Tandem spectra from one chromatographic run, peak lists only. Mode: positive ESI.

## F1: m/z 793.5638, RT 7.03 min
mass|RA
793.5714|999
760.9237|123
718.8090|126
627.8506|114
583.6436|120
491.9277|145
430.9836|130
314.8426|130
245.8477|111
130.1622|114

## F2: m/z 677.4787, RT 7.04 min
mass|RA
677.4819|999
661.2995|123
603.3826|148
571.4230|118
371.1714|123
244.0130|148
184.8931|148
165.1064|131
129.9942|145
128.9479|196

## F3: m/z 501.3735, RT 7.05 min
mass|RA
501.3748|999
490.9262|140
444.9872|120
385.2993|124
371.1522|140
226.9517|140
208.9982|190
145.0240|190
128.9524|159
107.9771|187

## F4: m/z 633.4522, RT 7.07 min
mass|RA
633.4513|999
631.1510|86
598.3765|74
580.9825|74
435.1667|72
301.1437|122
288.1416|78
255.0954|85
159.9731|71
158.9652|72

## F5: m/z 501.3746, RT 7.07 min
mass|RA
501.3742|999
494.2831|136
482.3598|147
453.7541|158
401.2203|128
245.0617|181
225.9751|128
204.9977|173
182.0864|124
144.0738|155

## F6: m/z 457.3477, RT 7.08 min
mass|RA
457.3516|999
454.3818|152
419.2551|136
267.0970|148
261.1196|144
252.8750|225
202.1041|124
184.9011|190
184.8822|167
171.8487|202

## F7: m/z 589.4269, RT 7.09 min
mass|RA
589.4301|999
473.3495|36
393.1958|36
370.4124|37
311.2856|45
276.1139|45
253.1727|36
247.2133|45
239.8553|39
129.9873|36

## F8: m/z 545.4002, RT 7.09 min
mass|RA
545.4024|999
543.6411|67
498.3982|63
484.5787|68
440.3555|82
203.9134|65
190.9692|100
188.1031|85
147.0032|67
140.1448|78

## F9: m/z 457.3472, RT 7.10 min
mass|RA
457.3454|999
428.2854|110
414.3021|171
379.6823|103
371.1712|253
351.9362|404
319.1302|246
288.3174|178
184.1522|157

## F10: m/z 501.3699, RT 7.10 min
mass|RA
501.3763|999
486.2582|89
417.1388|110
340.2655|98
311.2856|92
284.8873|181
280.9303|126
231.0962|89
184.8849|132
125.0986|138

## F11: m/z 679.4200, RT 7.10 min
mass|RA
677.8049|478
677.4861|999
578.2849|423
451.8103|532
404.7324|445
341.8828|478
295.9510|597
248.8966|423
158.9577|543
129.0496|511

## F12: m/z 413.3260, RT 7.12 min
mass|RA
413.3216|999
399.1822|266
377.3205|266
371.1562|266
252.8405|340
212.1203|266
178.9818|318
149.0301|326
148.8067|407
116.0501|259

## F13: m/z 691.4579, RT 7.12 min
mass|RA
691.4598|999
628.7639|244
475.9038|281
401.8509|250
218.9135|250
213.9505|256
158.9654|262
153.0884|281
140.9519|281
106.9517|393

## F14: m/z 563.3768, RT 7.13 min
mass|RA
563.3809|999
561.3983|741
526.3692|505
438.9203|391
357.1457|536
347.2542|484
283.2907|402
281.2943|474
162.9372|422
158.9679|453

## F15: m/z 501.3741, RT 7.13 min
mass|RA
501.3770|999
499.2564|46
437.2289|44
406.8897|42
354.9523|49
341.1658|40
257.1661|46
202.9001|43
165.0860|49
159.0908|40

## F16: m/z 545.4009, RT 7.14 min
mass|RA
545.4001|999
543.0151|132
542.9687|107
511.8267|104
503.3874|107
433.4125|107
302.7176|142
283.2705|104
264.1421|122
173.0983|112

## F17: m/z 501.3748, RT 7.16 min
mass|RA
501.3766|999
437.4535|63
313.1391|59
305.1569|69
263.3308|72
190.0547|88
184.8929|120
178.1333|63
159.0858|63
158.9577|59

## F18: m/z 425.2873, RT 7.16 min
mass|RA
385.1899|781
281.1806|999
257.2427|781
249.0255|854
240.1144|781
200.8583|854
184.8958|727
172.9909|872
172.2012|908
130.9832|745

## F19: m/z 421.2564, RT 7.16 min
mass|RA
419.2784|599
310.1350|630
270.9264|630
197.0937|799
190.1643|738
182.9335|830
171.1373|707
171.0722|676
153.0514|815
107.0855|999

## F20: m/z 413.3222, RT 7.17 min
mass|RA
413.3213|999
411.3340|125
394.4599|98
371.1637|298
369.0807|98
366.3914|149
298.0812|118
216.1774|118
195.0840|180
121.8806|180

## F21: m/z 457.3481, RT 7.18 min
mass|RA
457.3486|999
455.4096|55
455.1973|60
413.3712|53
401.7990|64
307.9239|57
260.0372|48
135.0832|52
121.1018|76
101.0217|81

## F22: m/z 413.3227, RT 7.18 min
mass|RA
413.3254|999
335.1306|92
331.1962|78
284.0013|71
268.1881|94
229.0043|87
155.0301|87
137.1265|80
135.0855|87
116.0522|87

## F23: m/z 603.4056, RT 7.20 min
mass|RA
603.4077|999
600.7115|307
558.3860|307
371.1638|300
281.9055|392
265.1070|385
197.9747|314
158.9628|364
153.0908|293
151.9699|385

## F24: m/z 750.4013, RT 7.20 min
mass|RA
717.4727|296
712.3847|341
711.3809|372
710.3883|296
709.3828|999
678.4584|250
532.2946|290
502.5751|285
446.6978|260
294.1188|459

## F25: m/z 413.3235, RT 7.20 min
mass|RA
413.3250|999
401.2005|111
371.9424|106
342.2325|141
283.2435|92
246.9536|99
205.0177|102
194.8949|102
155.0746|111
133.9819|106

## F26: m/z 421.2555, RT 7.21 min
mass|RA
404.1400|394
355.2934|384
309.1332|384
228.1255|365
205.8878|375
184.8795|375
171.0689|567
153.0562|999
125.0598|461
97.0622|394

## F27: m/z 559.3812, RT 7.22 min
mass|RA
559.3790|999
377.3086|181
315.1745|165
228.0924|222
226.9576|145
184.8843|169
177.0537|173
169.1045|193
142.9366|189
122.0960|222

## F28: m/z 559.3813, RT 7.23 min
mass|RA
546.3823|568
495.2747|534
484.3112|448
418.9413|775
359.2660|620
357.1414|500
256.2315|586
205.0290|500
184.8984|500
170.0868|999

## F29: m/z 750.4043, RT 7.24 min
mass|RA
712.3928|312
711.3827|481
710.3752|449
709.3791|999
632.4216|211
438.2219|229
387.2094|229
294.1056|353
284.3096|238
255.1091|215

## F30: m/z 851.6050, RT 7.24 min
mass|RA
851.6024|999
808.0033|368
563.9637|163
352.8738|204
344.7625|167
321.8701|160
294.9314|160
290.0095|193
180.9735|163
151.1440|182

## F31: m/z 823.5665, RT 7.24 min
mass|RA
823.5706|999
510.2648|216
493.2658|196
467.2939|221
447.7242|201
320.8711|221
318.8883|191
298.9028|276
237.1043|256
158.9702|226

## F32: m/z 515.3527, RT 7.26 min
mass|RA
515.3590|999
513.3314|180
513.0068|157
498.5804|157
480.5563|216
403.2123|138
385.1742|134
322.6992|230
223.0942|193
185.8958|216

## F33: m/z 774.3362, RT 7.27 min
mass|RA
648.2222|680
519.1968|739
436.1846|695
435.3703|796
373.2332|695
337.1020|956
334.1000|999
258.8252|739
226.9486|709
200.8724|680

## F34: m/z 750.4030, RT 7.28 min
mass|RA
711.3815|844
710.3817|633
709.3707|999
696.3457|291
695.3544|352
693.3629|483
336.0272|267
295.1229|295
223.1387|291
217.1098|258

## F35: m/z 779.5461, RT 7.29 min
mass|RA
779.5422|999
638.7995|409
493.2571|390
408.8631|436
400.2203|381
337.1044|445
283.2603|409
224.8814|390
197.9775|427
158.9618|400

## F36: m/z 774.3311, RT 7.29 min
mass|RA
650.2391|404
622.7639|360
552.8356|338
461.2298|360
399.2124|536
337.1089|999
293.0954|375
237.0645|338
164.0314|353
122.8846|360

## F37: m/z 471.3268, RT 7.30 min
mass|RA
471.3325|999
367.1751|110
356.8296|117
336.7977|114
241.2228|134
172.1176|127
162.0314|196
154.0058|110
129.9828|141
116.0564|141

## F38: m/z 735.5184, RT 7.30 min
mass|RA
735.5185|999
733.5485|320
731.9959|310
644.7798|242
638.9910|262
514.6041|238
470.2974|306
321.8597|223
321.1424|262
310.1210|213

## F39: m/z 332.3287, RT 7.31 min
mass|RA
332.3243|999
302.3056|302
284.1488|311
264.8575|369
240.2624|353
204.8867|453
192.0766|395
190.0819|369
179.9790|294
119.0864|428

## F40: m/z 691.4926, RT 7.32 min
mass|RA
691.4984|999
663.9438|87
657.9213|91
657.5180|97
405.3298|97
371.1487|87
329.2397|91
318.7787|93
281.0041|95
107.9648|115

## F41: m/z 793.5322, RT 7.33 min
mass|RA
793.5399|999
455.7710|544
371.1641|477
268.9254|533
262.9888|621
244.1345|488
216.9216|544
184.8933|488
158.9654|511
133.0874|477

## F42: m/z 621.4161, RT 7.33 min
mass|RA
621.4193|999
619.4527|273
510.2703|232
440.0930|206
314.3769|237
313.1747|252
311.2960|206
305.1085|206
218.0046|227
187.2281|309

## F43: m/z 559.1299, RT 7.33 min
mass|RA
559.1383|999
556.3564|401
413.1975|348
332.8356|366
323.1826|357
237.0771|348
235.2053|366
203.0336|357
202.8776|410
142.9439|419

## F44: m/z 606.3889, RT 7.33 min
mass|RA
606.3913|999
604.4593|283
604.3418|289
603.4026|399
531.0880|312
471.3300|277
409.2663|254
283.2607|294
206.8058|312
184.9014|306

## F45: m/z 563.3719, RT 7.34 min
mass|RA
563.3781|999
561.4854|517
560.2975|611
514.2615|529
371.1602|494
281.2944|540
247.1635|564
237.2212|494
190.0904|447
185.1261|646

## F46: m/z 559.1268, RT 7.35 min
mass|RA
559.1241|999
556.4969|478
542.3846|478
458.0979|606
454.0005|457
376.1847|457
359.0779|532
357.1553|457
282.2464|457
250.0977|425

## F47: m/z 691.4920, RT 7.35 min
mass|RA
691.4956|999
689.3524|250
624.7975|256
515.2546|289
498.9763|276
472.8693|256
311.3105|243
177.0883|315
156.9492|243
136.0449|270

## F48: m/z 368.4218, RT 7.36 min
mass|RA
345.2180|672
339.7703|999
333.1696|672
329.3804|581
324.3267|672
282.2827|981
279.9672|654
199.9680|690
199.0543|636
184.8851|945

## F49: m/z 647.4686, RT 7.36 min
mass|RA
647.4713|999
561.3947|101
561.1407|114
533.3145|126
288.1858|107
286.1554|94
243.9385|116
226.9488|94
208.9493|94
155.0673|94

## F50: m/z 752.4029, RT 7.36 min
mass|RA
750.5082|492
749.4943|235
713.3786|224
711.3734|753
710.3862|536
709.3782|999
693.3508|250
655.3179|242
294.1120|261
226.9533|389

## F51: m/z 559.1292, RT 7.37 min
mass|RA
559.1333|999
556.4168|532
360.2893|506
298.7929|623
297.7995|532
284.2829|545
243.1122|493
177.1173|701
124.1033|584
122.0982|480

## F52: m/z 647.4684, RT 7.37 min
mass|RA
647.4690|999
605.4082|146
521.3124|130
508.6973|153
490.3485|127
432.1205|137
285.1830|127
258.1628|127
156.8818|134
129.9896|137

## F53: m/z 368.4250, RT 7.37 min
mass|RA
368.4260|999
366.2412|113
325.3362|179
313.1496|113
266.9930|133
182.8554|143
181.8287|153
170.8587|146
157.0813|176
114.9697|146

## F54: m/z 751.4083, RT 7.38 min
mass|RA
749.5389|168
749.4919|289
712.3785|551
711.3817|893
710.3788|598
709.3745|999
695.3530|277
693.3518|424
680.4347|168
265.1976|174

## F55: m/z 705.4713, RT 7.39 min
mass|RA
705.4766|999
635.9005|256
367.1865|195
344.8075|181
324.1274|203
226.9531|181
217.1236|199
216.9272|243
215.1252|186
169.1020|181

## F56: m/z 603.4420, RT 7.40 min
mass|RA
603.4443|999
601.4434|105
533.3558|123
518.7165|100
518.3811|152
517.3644|227
408.2559|114
283.2705|112
142.9438|125
131.0880|98

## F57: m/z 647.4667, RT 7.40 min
mass|RA
644.8760|716
613.3876|848
586.4022|792
576.4200|999
562.4191|754
558.7999|943
511.1560|754
350.3848|924
213.0113|679
158.9653|679

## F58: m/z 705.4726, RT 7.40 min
mass|RA
705.4757|999
559.2940|623
465.8193|804
360.1384|545
226.9506|921
217.0798|584
185.8850|623
184.8769|623
134.9953|571
116.0822|584

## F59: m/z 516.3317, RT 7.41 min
mass|RA
513.1784|661
484.2723|972
456.2973|999
405.2149|796
267.1037|594
266.1450|905
248.1314|756
230.1170|621
174.1237|621
170.9655|554

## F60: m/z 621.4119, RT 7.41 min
mass|RA
621.4186|999
585.3763|416
550.7134|333
426.0150|286
419.2433|250
405.2654|270
365.1034|229
346.8989|224
303.1714|255
269.2419|224

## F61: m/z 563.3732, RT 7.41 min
mass|RA
563.3754|999
561.4061|477
560.4220|433
540.3330|352
508.9175|360
472.1035|316
465.2138|360
281.2994|323
184.8938|308
158.9653|463

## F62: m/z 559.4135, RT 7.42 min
mass|RA
559.4177|999
453.1356|88
424.8654|86
382.1646|82
377.2198|94
335.8814|86
329.8500|86
226.9607|86
158.9728|84
107.0072|94

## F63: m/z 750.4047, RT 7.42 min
mass|RA
712.3881|197
712.3767|137
711.3734|513
710.3855|332
709.3779|999
695.3431|226
693.3478|361
686.1160|113
396.1892|137
335.0721|117

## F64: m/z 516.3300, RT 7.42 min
mass|RA
516.3239|550
405.2128|422
404.1982|770
327.2740|486
224.8845|412
220.1018|495
202.1223|999
197.9746|458
188.1031|412
184.8904|834

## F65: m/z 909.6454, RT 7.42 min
mass|RA
909.6439|999
907.8394|139
645.3915|139
599.2438|135
547.1738|139
458.7071|155
364.2747|119
358.0902|139
242.8485|145
177.0140|135

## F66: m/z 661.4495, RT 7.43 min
mass|RA
661.4499|999
573.5373|164
438.2948|174
383.2665|193
336.8050|174
229.1367|167
228.2067|167
226.9457|149
214.1192|142
209.0787|178

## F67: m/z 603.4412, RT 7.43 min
mass|RA
603.4385|999
601.6580|327
542.3395|392
506.3478|313
489.2826|281
487.3210|287
310.1560|300
229.1275|392
228.1286|307
201.1320|333

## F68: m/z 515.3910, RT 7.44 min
mass|RA
515.3932|999
511.3629|96
400.2484|83
386.9615|94
344.1886|92
275.1591|81
248.1317|163
220.1284|110
203.1043|102
103.0765|132

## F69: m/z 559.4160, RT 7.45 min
mass|RA
559.4128|999
318.1639|232
310.3173|286
301.2142|875
283.2704|238
243.9882|216
226.0650|243
185.8877|254
174.1361|232
130.9308|227

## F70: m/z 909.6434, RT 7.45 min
mass|RA
891.8199|832
728.5000|732
464.1068|716
437.1824|999
301.2145|849
283.2604|716
271.1984|832
243.9198|783
197.9774|949
158.9603|915

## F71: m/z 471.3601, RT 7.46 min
mass|RA
471.3658|999
469.2405|142
204.1125|131
184.8904|181
172.1124|145
157.0863|198
140.9921|117
128.1513|145
117.0556|135
116.0564|120

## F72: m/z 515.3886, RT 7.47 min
mass|RA
515.3915|999
513.5989|73
477.2071|71
473.2799|75
468.8267|65
360.0892|68
269.8627|78
260.8883|65
256.2349|86
175.0309|90

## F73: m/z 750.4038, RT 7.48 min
mass|RA
712.3798|276
711.3821|432
710.3866|337
709.3814|999
695.3549|88
694.3492|130
693.3516|224
675.4495|75
654.3417|90
209.0759|77

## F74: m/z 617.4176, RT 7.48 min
mass|RA
617.4177|999
584.3652|466
532.7905|588
505.0857|522
431.8890|511
412.2751|599
347.2215|477
305.2542|533
242.8578|477
213.0082|466

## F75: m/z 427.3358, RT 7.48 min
mass|RA
427.3378|999
424.4922|153
419.7242|153
366.2070|161
329.1713|161
324.3282|192
311.2975|148
184.8906|222
170.9941|153
167.0764|144

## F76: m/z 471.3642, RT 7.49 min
mass|RA
471.3665|999
417.1795|76
395.7931|108
276.9414|85
233.7695|74
214.9821|90
186.0912|71
185.8985|89
176.1439|69
172.1147|145

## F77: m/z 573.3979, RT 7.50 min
mass|RA
573.3975|999
571.3610|186
489.2382|200
372.1689|145
346.7839|183
308.8464|141
301.2234|162
210.1247|183
187.0945|152
184.8886|169

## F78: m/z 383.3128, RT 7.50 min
mass|RA
383.3071|999
364.3240|352
335.8449|40
324.3174|280
237.8774|80
184.8849|272
182.8904|464

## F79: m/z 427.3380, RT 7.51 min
mass|RA
427.3378|999
423.3119|71
410.4405|73
356.7920|69
311.2909|176
260.9139|90
220.8968|73
186.9856|69
184.8823|71
158.9628|71

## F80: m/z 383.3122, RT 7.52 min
mass|RA
383.3130|999
363.0904|240
327.1692|175
325.3146|80
310.1525|220
224.0346|255
215.2157|270
184.8877|145
177.0882|120
147.0057|55

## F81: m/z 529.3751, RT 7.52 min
mass|RA
529.3738|999
527.3947|101
525.8484|114
431.2728|111
389.0079|114
371.1521|129
342.2566|185
199.1048|101
140.1496|126
132.9931|148

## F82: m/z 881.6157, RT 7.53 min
mass|RA
881.6201|999
668.4219|247
530.3995|247
476.1815|275
471.1243|354
284.2595|270
269.8692|281
256.2349|247
226.9544|230
184.8832|275

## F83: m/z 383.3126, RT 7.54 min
mass|RA
383.3133|999
381.2157|391
352.3919|339
325.3613|348
278.1649|287
257.1341|356
237.1381|339
184.8876|330
179.1015|391
147.1212|356

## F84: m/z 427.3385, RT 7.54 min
mass|RA
427.3365|716
385.2445|194
381.3790|283
338.0443|268
312.1431|186
311.2912|999
310.2751|179
159.0305|261
158.9577|253
156.9740|201

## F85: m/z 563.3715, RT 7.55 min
mass|RA
563.3726|999
561.8148|275
561.3983|749
560.4163|314
532.3494|346
473.5011|282
432.9650|301
268.2629|275
226.9486|282
171.0227|295

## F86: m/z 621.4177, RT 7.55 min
mass|RA
621.4136|999
619.4413|394
619.3753|231
618.6087|226
448.3016|172
292.8706|202
269.8626|212
242.8577|197
158.9602|197
129.9942|290

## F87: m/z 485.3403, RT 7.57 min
mass|RA
483.4751|537
483.3570|888
443.3216|758
439.3411|537
427.3302|629
420.2624|740
416.2773|703
401.1765|666
149.8183|999
128.9501|592

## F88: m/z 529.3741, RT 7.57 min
mass|RA
529.3672|999
527.3509|403
526.8391|386
508.8093|369
489.8240|361
387.2315|395
342.2656|361
140.1636|453
140.1448|395
123.1141|386

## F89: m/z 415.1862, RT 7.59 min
mass|RA
339.1871|264
281.0539|405
232.1110|330
230.0687|320
184.8796|415
146.9092|198
129.9806|339
116.0479|999
112.0183|349

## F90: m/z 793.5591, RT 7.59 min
mass|RA
793.5599|999
791.5654|100
590.4771|98
536.4491|107
480.7398|135
463.2240|116
353.1734|96
269.8580|107
252.8816|98
202.8973|96

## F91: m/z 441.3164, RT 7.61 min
mass|RA
441.3181|999
438.2350|181
389.1654|187
381.3795|345
371.1602|140
359.1573|123
303.0539|234
297.1716|205
135.0000|304
111.0431|146

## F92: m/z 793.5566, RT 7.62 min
mass|RA
793.5627|999
789.5917|262
371.1602|274
312.3264|268
302.8114|339
270.9791|262
270.8906|285
232.1628|303
133.0943|380
104.0813|268

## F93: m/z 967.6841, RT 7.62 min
mass|RA
967.6964|999
476.9120|422
472.8523|311
398.0697|292
388.8631|292
381.3406|350
381.2911|487
372.1579|350
259.0978|337
191.8093|363

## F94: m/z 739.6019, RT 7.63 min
mass|RA
737.4985|129
736.5192|47
385.2395|67
382.3001|243
381.2969|999
306.7204|54
281.9425|45
273.1393|47
233.2073|48
158.9580|48

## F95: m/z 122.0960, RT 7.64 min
mass|RA
116.1252|217
108.0703|358
107.0736|977
106.0654|999

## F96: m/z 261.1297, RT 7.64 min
mass|RA
248.1377|156
244.1160|260
235.1413|999
208.0787|240
205.1520|208
131.0882|162

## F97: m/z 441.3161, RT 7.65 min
mass|RA
441.3178|999
406.2241|547
371.1489|397
363.1820|671
304.8514|588
205.0750|506
182.0948|370
179.0752|383
176.0253|684
163.0390|766

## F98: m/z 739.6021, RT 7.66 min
mass|RA
737.5046|678
736.4957|238
719.5409|194
540.3148|198
385.2390|452
382.3024|745
381.2981|999
261.0846|182
172.2170|182
142.9391|178

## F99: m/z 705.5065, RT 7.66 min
mass|RA
705.5135|999
703.9302|193
681.5624|216
483.6509|163
385.2284|182
255.0576|166
245.7231|223
183.0629|155
177.1148|170
158.9738|182

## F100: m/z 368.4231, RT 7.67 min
mass|RA
368.4261|999
348.7551|316
324.3285|326
324.1600|207
316.9051|176
300.8231|166
202.9796|259
185.8878|150
184.8987|212
159.0231|238

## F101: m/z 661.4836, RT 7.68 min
mass|RA
661.4857|999
658.4157|80
374.2567|89
273.1093|82
243.9393|103
226.9426|94
184.8876|112
152.9922|92
129.9929|94
103.9411|89

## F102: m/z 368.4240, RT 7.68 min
mass|RA
368.4265|999
366.8051|105
325.3253|112
324.3259|123
192.1014|154
184.8860|133
181.1102|18
174.9071|130
138.8167|46

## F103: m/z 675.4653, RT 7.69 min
mass|RA
675.4662|999
672.4382|87
536.3013|81
446.8615|123
320.8606|87
282.8685|83
210.9477|83
135.0021|96
117.0900|96
98.0313|93

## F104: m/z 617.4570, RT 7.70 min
mass|RA
617.4613|999
615.5783|207
600.4916|119
594.4542|108
420.8788|111
311.3032|134
233.1978|136
185.8876|144
158.9657|124
129.0292|129

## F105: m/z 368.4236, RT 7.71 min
mass|RA
368.4270|999
366.7327|50
357.0100|50
356.0179|55
324.3245|98
310.3067|76
303.0812|106
281.1606|124
191.1040|121
177.1279|88

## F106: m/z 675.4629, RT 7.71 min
mass|RA
675.4586|999
673.4903|418
634.4407|445
467.0742|418
371.1598|409
313.2905|409
252.1888|409
226.9486|500
197.0235|463
184.8892|418

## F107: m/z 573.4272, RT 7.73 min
mass|RA
573.4327|999
451.9712|150
426.7464|159
420.1774|127
365.1108|156
329.1599|127
218.9163|165
200.8724|137
152.1195|140
135.0692|150

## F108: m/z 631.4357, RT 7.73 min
mass|RA
631.4396|999
545.3596|136
288.1248|147
285.0217|128
269.0998|126
243.1246|128
228.1346|123
226.9508|218
215.0756|134
147.0805|134

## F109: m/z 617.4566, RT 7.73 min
mass|RA
617.4595|999
428.2155|198
409.1530|198
371.2365|186
252.8783|186
197.9746|215
177.1199|215
172.0732|219
168.9415|194
107.0916|235

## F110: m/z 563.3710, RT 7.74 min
mass|RA
563.3789|999
561.4008|255
557.3186|205
544.6255|161
445.2810|158
403.3123|191
317.1210|161
315.0721|178
226.9535|255
135.0114|164

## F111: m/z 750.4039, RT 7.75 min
mass|RA
712.3813|247
711.3807|545
710.3816|495
709.3824|999
696.3505|59
695.3484|164
694.3542|121
693.3516|389
653.3208|72
333.0697|56

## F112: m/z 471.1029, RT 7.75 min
mass|RA
471.0959|156
423.2342|84
251.0501|120
192.8746|86
173.1191|126
172.1165|999
158.9603|82
147.0443|84
128.1409|134
116.0531|384

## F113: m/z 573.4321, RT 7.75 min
mass|RA
573.4373|999
571.3849|266
489.3663|172
379.2830|155
313.2941|145
289.8064|158
283.1632|138
267.1525|178
197.0068|172
173.0799|198

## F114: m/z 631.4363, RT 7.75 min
mass|RA
631.4422|999
629.5069|158
576.3721|151
468.7405|222
452.8772|155
359.1456|148
347.7854|148
184.8862|161
172.1150|151
107.9709|215

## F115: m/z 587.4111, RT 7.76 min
mass|RA
587.4088|999
585.3711|116
541.4005|169
519.2605|145
455.3499|116
385.1274|151
293.1671|116
236.2808|133
212.0187|116
154.0996|157

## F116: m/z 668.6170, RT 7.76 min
mass|RA
666.4474|672
643.3958|539
405.7502|407
312.2938|663
311.2971|628
311.2430|416
284.2655|539
283.2620|999
159.1058|460
133.0896|513

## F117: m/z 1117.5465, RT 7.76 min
mass|RA
475.1013|61
474.1054|156
473.1047|613
472.1073|207
471.1042|999
286.0377|60
173.1161|69
172.1153|381
128.1433|85
116.0520|165

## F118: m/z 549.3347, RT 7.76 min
mass|RA
549.3353|999
547.3415|415
546.4135|338
490.3326|492
489.3304|464
377.1889|373
224.9920|345
189.0512|359
168.9416|359
161.0562|591

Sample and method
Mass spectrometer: maXis
Material: natural product library compound MLS001075531
Run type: standard
Method: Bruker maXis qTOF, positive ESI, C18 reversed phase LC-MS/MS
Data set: NIH Natural Products Library
